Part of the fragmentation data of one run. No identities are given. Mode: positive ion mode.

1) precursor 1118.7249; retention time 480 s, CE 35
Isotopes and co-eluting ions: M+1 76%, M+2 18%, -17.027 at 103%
strong (>30%): 912.1521 1086.6477

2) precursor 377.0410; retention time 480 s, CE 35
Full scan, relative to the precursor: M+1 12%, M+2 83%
strong (>30%): 307.9827 308.9924

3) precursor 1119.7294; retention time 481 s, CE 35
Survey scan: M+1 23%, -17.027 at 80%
strong (>30%): 722.4534 1008.3491 1074.8068

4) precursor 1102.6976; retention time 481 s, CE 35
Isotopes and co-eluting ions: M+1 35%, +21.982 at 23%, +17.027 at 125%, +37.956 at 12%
strong (>30%): 665.2416 666.2111 1084.6978
medium (5-30%): 485.2468 486.2408 607.2849 647.2858 648.3087 1044.4722 1074.5471

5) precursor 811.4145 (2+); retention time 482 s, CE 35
strong (>30%): 680.1219 736.6644
medium (5-30%): 666.5385 681.0304 722.7717 737.4629 788.1258 1164.5295 1165.5179 1222.6273

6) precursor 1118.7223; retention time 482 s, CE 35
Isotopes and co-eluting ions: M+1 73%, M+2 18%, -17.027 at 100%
strong (>30%): 745.6680 1056.6506

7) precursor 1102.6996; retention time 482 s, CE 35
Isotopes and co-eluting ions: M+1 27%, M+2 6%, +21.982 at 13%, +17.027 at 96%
strong (>30%): 665.2433 666.2630 1084.6876
medium (5-30%): 485.2989 486.2527 607.2218 647.2336 648.3439 1044.4750 1083.6472

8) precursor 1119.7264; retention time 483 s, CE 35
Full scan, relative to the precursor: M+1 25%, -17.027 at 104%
strong (>30%): 501.2015 538.3761 609.3194 964.0299 1005.6162 1091.6138

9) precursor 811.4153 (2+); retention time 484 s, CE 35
strong (>30%): 680.5504 736.6567
medium (5-30%): 666.1821 679.9431 722.7107 737.4819 788.2772 1164.5547 1165.6045 1222.5828

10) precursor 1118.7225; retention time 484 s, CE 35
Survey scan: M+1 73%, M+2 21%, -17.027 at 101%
strong (>30%): 682.7706 1008.0642
medium (5-30%): 761.6172 827.2957

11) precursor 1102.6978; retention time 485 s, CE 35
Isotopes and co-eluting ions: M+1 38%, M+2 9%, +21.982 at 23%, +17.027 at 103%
strong (>30%): 665.2491 666.2389 1044.4473 1084.6332
medium (5-30%): 485.3040 486.2716 647.2758 648.3964 892.4165 893.3000

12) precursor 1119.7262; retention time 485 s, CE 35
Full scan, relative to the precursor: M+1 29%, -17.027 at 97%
strong (>30%): 768.4242 1057.4108

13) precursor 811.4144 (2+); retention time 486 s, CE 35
strong (>30%): 680.2261 736.4426 737.1041
medium (5-30%): 666.2636 680.9820 722.8387 727.8117 788.3539 1164.5012 1165.5586

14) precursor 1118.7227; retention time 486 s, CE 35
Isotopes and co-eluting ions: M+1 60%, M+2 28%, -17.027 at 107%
strong (>30%): 962.6768

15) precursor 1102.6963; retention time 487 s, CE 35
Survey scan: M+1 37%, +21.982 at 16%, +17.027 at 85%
strong (>30%): 647.2192 665.2782 666.2589 1084.6337
medium (5-30%): 485.2953 486.2398 648.2668 892.3684 1044.5425 1083.8062

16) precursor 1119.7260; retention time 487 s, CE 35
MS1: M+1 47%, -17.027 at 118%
strong (>30%): 828.3560 1008.6576

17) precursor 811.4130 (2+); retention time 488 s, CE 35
strong (>30%): 680.4413 736.2761 736.9894
medium (5-30%): 666.1098 679.7988 722.6547 788.2110 793.6330 1164.4740 1165.4874

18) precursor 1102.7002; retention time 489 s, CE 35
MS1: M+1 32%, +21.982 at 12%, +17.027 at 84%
strong (>30%): 665.2420 666.2516 1084.5334
medium (5-30%): 485.4163 486.3209 647.2844 648.3775 892.4841 971.4817 1044.4487

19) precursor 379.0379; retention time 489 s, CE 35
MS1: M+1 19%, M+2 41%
strong (>30%): 310.1535 311.0041

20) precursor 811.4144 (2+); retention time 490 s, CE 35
strong (>30%): 680.5476 736.6539
medium (5-30%): 666.2420 679.9373 723.0696 737.4751 788.2365 789.1026 1164.4658 1165.5876

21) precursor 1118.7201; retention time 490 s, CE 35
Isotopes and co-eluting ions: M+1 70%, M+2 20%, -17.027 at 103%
strong (>30%): 668.0752

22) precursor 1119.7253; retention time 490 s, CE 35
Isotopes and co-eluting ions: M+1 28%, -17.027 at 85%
strong (>30%): 862.7325 962.7471

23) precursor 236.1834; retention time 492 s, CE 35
strong (>30%): 86.1037 87.1019
weak (<5%): 218.0743

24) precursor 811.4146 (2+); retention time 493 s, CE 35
strong (>30%): 680.1138 736.6375
medium (5-30%): 666.0989 681.1001 723.0317 737.4378 788.1509 1065.4832 1164.5415 1165.5433

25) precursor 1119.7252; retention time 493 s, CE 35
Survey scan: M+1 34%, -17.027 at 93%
strong (>30%): 516.0545 962.5658 963.3350 1091.6143

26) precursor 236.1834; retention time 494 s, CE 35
strong (>30%): 87.1157
weak (<5%): 166.1227

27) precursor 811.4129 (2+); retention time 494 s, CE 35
strong (>30%): 680.4965 736.6612
medium (5-30%): 666.0955 679.7245 722.7170 737.4622 788.1337 794.0516 1164.4355 1165.4888

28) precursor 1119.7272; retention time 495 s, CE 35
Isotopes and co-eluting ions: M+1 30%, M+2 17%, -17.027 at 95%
strong (>30%): 948.5581 986.5670 1097.3087 1100.9189

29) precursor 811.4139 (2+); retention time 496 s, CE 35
strong (>30%): 680.4680 736.6833
medium (5-30%): 666.2065 679.7869 722.6670 737.4765 788.2958 1164.5537 1165.5229 1222.5862

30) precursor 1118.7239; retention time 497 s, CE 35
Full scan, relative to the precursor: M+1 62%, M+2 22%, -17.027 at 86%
strong (>30%): 1074.3596

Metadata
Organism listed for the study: Brassica oleracea var. capitata
MS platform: LTQ-FT (Thermo Fisher Scientific)
Sample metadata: organism: Brassica oleracea var. capitata; cultivar: K7-705; tissue: leaf
Project: Comparison of leaf metabolites among cabbage varieties
Accession: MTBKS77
